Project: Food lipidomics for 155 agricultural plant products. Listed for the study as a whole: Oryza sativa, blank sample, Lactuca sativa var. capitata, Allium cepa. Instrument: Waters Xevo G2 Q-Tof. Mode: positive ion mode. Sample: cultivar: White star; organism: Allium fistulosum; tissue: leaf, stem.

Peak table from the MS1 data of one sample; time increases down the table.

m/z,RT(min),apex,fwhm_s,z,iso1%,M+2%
1024.8964,9.05,7.3e2,5,-,-,-
714.5014,9.05,6.8e2,5,-,-,-
988.8456,9.05,6.0e2,2,-,-,-
894.5324,9.05,5.4e2,2,-,-,-
994.8469,9.05,4.8e2,2,-,-,-
941.8533,9.05,4.3e2,3,-,-,-
893.5713,9.05,3.8e2,1,-,-,-
177.1650,9.05,3.8e2,4,-,-,-
575.5000,9.05,3.5e2,10,-,-,-
940.8369,9.06,8.9e2,2,-,-,-
880.8052,9.06,6.4e2,2,-,-,-
864.8091,9.06,5.3e2,4,-,-,-
129.1047,9.06,5.1e2,2,-,-,-
748.6946,9.06,3.8e2,6,-,-,-
118.0888,9.06,3.6e2,2,-,-,-
190.9605,9.06,1.0e3,3,-,-,-
890.8158,9.06,8.8e2,6,-,-,-
943.8347,9.06,6.1e2,3,1,91,62
987.8711,9.06,4.7e2,2,-,-,-
205.1972,9.06,3.7e2,8,-,-,-
907.7799,9.06,3.6e2,5,-,-,-
721.7487,9.06,3.0e2,4,-,-,-
536.4380,9.07,1.3e3,22,-,-,-
411.3918,9.07,8.4e2,3,-,-,-
167.0317,9.07,6.7e2,2,-,-,-
714.5311,9.07,5.7e2,4,-,-,-
1249.0718,9.07,3.1e2,3,-,-,-
712.6106,9.07,3.0e2,3,-,-,-
171.1508,9.08,4.9e2,2,-,-,-
990.8536,9.08,4.4e2,3,-,-,-
784.5735,9.08,3.0e2,6,-,-,-
1044.8998,9.08,2.8e2,4,-,-,-
933.7934,9.09,9.2e2,7,-,-,-
970.8387,9.09,8.3e2,5,-,-,-
934.7791,9.09,6.5e2,7,1,73,-
758.5683,9.09,4.5e2,6,-,-,-
916.8314,9.09,4.1e2,3,-,-,-
1064.9486,9.09,3.3e2,6,-,-,-
954.8598,9.10,9.1e2,5,-,-,-
149.9353,9.10,8.9e2,4,-,-,-
971.8749,9.10,7.1e2,6,-,-,-
949.7397,9.10,3.8e2,6,-,-,-
872.5804,9.11,1.7e3,15,-,-,-
795.6784,9.11,4.6e2,4,-,-,-
207.1579,9.11,2.8e2,5,-,-,-
1058.9285,9.11,2.8e2,7,-,-,-
1049.9200,9.12,5.6e2,3,1,43,-
1353.3456,9.12,3.3e2,7,-,-,-
738.7023,9.12,3.2e2,8,-,-,-
740.7269,9.14,3.9e2,12,-,-,-
984.8373,9.15,6.0e2,6,-,-,-
1110.9249,9.15,3.7e2,7,-,-,-
1007.8715,9.17,7.7e2,6,-,-,-
1094.9537,9.17,5.4e2,8,-,-,-
984.8039,9.17,5.4e2,5,-,-,-
1066.9160,9.17,5.4e2,10,-,-,-
894.5526,9.17,4.9e2,9,-,-,-
1351.3781,9.17,3.6e2,7,-,-,-
673.4705,9.17,3.1e2,9,-,-,-
713.4853,9.17,3.0e2,7,-,-,-
383.3651,9.18,1.2e3,7,-,-,-
680.6379,9.18,1.1e3,6,1,41,-
872.5661,9.18,8.4e2,5,-,-,-
1094.9348,9.18,5.6e2,7,-,-,-
968.8619,9.18,3.9e2,6,-,-,-
118.0889,9.18,3.8e2,10,-,-,-
871.8023,9.20,6.7e2,5,-,-,-
1109.9363,9.20,5.0e2,4,-,-,-
997.7894,9.21,1.6e3,5,1,78,37
966.8572,9.21,1.1e3,5,-,-,-
1037.8554,9.21,3.0e2,5,-,-,-
997.8052,9.22,1.5e3,7,1,82,-
1006.8634,9.22,7.1e2,4,-,-,-
852.7958,9.22,5.6e2,10,-,-,-
1122.9506,9.22,4.9e2,5,1,68,-
690.6278,9.22,4.1e2,6,-,-,-
1048.8903,9.22,3.4e2,5,-,-,-
167.0388,9.22,3.3e2,6,-,-,-
483.4859,9.24,9.2e2,6,1,34,-
716.5214,9.24,4.5e2,11,-,-,-
740.6954,9.24,2.9e2,9,-,-,-
1019.8547,9.25,7.4e2,3,-,-,-
975.8083,9.25,5.3e2,7,1,80,-
967.8348,9.25,5.1e2,3,-,-,-
593.6215,9.26,1.3e3,5,1,34,-
782.5831,9.26,1.0e3,8,-,-,-
689.6196,9.26,6.7e2,5,-,-,-
338.3384,9.26,3.9e2,6,-,-,-
129.1069,9.26,3.4e2,10,-,-,-
279.1625,9.26,3.1e2,10,-,-,-
677.6211,9.26,2.9e2,11,-,-,-
190.9588,9.27,9.6e2,7,-,-,-
410.3762,9.27,6.0e2,6,-,-,-
719.4587,9.27,3.7e2,6,-,-,-
690.5040,9.28,1.2e3,10,1,40,-
392.2830,9.28,3.5e2,7,-,-,-
878.8132,9.29,1.2e3,7,-,-,-
149.9327,9.29,1.0e3,14,-,-,-
147.9332,9.29,1.0e3,20,-,-,-
712.4774,9.29,6.3e2,9,-,-,-
203.1837,9.29,3.9e2,8,-,-,-
392.2890,9.29,3.1e2,10,-,-,-
575.5063,9.30,4.7e2,9,-,-,-
692.6407,9.30,3.1e2,9,-,-,-
688.4870,9.31,1.1e3,8,1,38,-
188.9557,9.31,8.2e2,8,-,-,-
782.5656,9.31,8.0e2,7,-,-,-
199.1691,9.31,5.4e2,4,-,-,-
759.5686,9.31,5.4e2,5,-,-,-
917.8335,9.31,3.7e2,6,-,-,-
780.5591,9.31,2.9e2,10,-,-,-
714.5005,9.32,1.0e3,6,-,-,-
719.7205,9.32,9.0e2,7,-,-,-
163.1472,9.32,3.4e2,7,-,-,-
786.5235,9.32,3.1e2,7,-,-,-
737.7513,9.32,2.9e2,6,-,-,-
1371.2776,9.35,1.3e3,6,1,121,72
691.5224,9.35,4.7e2,5,-,-,-
784.5324,9.35,3.5e2,9,-,-,-
279.1675,9.35,3.1e2,9,-,-,-
682.6439,9.35,2.8e2,6,-,-,-
818.7673,9.37,1.0e3,6,1,41,-
943.8568,9.37,6.8e2,8,-,-,-
735.6880,9.37,6.4e2,6,-,-,-
783.5174,9.37,4.0e2,6,-,-,-
671.4660,9.37,3.9e2,7,-,-,-
369.3621,9.37,3.8e2,11,-,-,-
708.6617,9.37,3.5e2,9,-,-,-
945.8550,9.38,1.1e3,8,-,-,-
942.8600,9.38,3.7e2,3,-,-,-
764.7832,9.38,3.6e2,8,-,-,-
727.7115,9.38,3.2e2,4,-,-,-
856.7775,9.40,4.1e2,5,-,-,-
715.5045,9.40,3.0e2,8,-,-,-
613.5714,9.42,1.0e3,5,-,-,-
893.5431,9.42,8.9e2,10,-,-,-
833.7722,9.42,8.7e2,5,-,-,-
844.7931,9.42,5.5e2,6,-,-,-
171.1376,9.42,2.8e2,6,-,-,-
931.8558,9.43,1.6e3,6,-,-,-
922.6627,9.43,9.3e2,4,1,49,-
870.8130,9.43,6.8e2,4,-,-,-
990.9335,9.43,3.8e2,5,-,-,-
1021.8658,9.44,8.9e2,2,-,-,-
630.5994,9.44,4.7e2,3,-,-,-
614.5858,9.44,4.6e2,4,-,-,-
836.7278,9.44,4.4e2,3,-,-,-
874.8372,9.44,5.5e2,3,-,-,-
207.1561,9.44,4.4e2,3,-,-,-
1006.8637,9.44,3.7e2,3,-,-,-
111.0921,9.44,3.5e2,3,-,-,-
1061.8600,9.45,3.5e2,5,-,-,-
990.9581,9.46,6.5e2,3,-,-,-
695.4629,9.46,3.1e2,4,-,-,-
613.5631,9.47,4.8e2,5,-,-,-
691.5122,9.47,4.0e2,3,-,-,-
568.5783,9.47,3.0e2,3,-,-,-
575.5049,9.48,4.0e2,1,-,-,-
712.4713,9.48,3.9e2,3,-,-,-
188.9585,9.48,7.9e2,5,-,-,-
993.8506,9.48,6.0e2,3,-,-,-
395.3777,9.48,5.5e2,3,-,-,-
895.5514,9.48,5.5e2,2,-,-,-
856.8013,9.48,3.5e2,4,-,-,-
818.7781,9.49,1.4e3,2,-,-,-
970.9029,9.49,5.1e2,2,-,-,-
873.5752,9.49,3.8e2,4,-,-,-
691.4963,9.49,3.4e2,2,-,-,-
716.5281,9.49,2.9e2,6,-,-,-
859.8065,9.49,5.5e2,2,-,-,-
190.9551,9.49,5.4e2,9,-,-,-
171.1497,9.49,4.2e2,18,-,-,-
130.0486,9.49,3.9e2,3,-,-,-
111.0945,9.49,3.6e2,2,-,-,-
129.1024,9.49,3.5e2,6,-,-,-
758.5899,9.49,3.4e2,2,-,-,-
392.2819,9.49,3.1e2,4,-,-,-
909.8125,9.49,2.8e2,3,-,-,-
695.6545,9.49,8.6e2,1,-,-,-
1010.8965,9.49,8.1e2,3,-,-,-
908.8379,9.49,4.2e2,2,-,-,-
1039.9887,9.50,9.5e2,2,-,-,-
398.3796,9.50,4.8e2,1,-,-,-
785.5728,9.50,4.4e2,2,-,-,-
992.8249,9.50,3.7e2,4,-,-,-
279.1622,9.50,3.8e2,5,-,-,-
1007.8689,9.50,2.9e2,2,-,-,-
844.7874,9.51,3.6e2,2,-,-,-
994.8399,9.51,3.3e2,2,-,-,-
714.4984,9.51,6.1e2,3,-,-,-
833.7701,9.51,6.0e2,1,-,-,-
819.7630,9.51,5.4e2,2,-,-,-
613.5643,9.52,7.6e2,2,-,-,-
749.7866,9.52,4.6e2,2,-,-,-
932.8352,9.52,6.7e2,2,-,-,-
1009.9124,9.52,3.4e2,2,-,-,-
972.8849,9.52,3.2e2,3,-,-,-
918.8340,9.52,3.1e2,2,-,-,-
759.5730,9.52,2.9e2,2,-,-,-
1426.3412,9.52,2.8e2,1,-,-,-
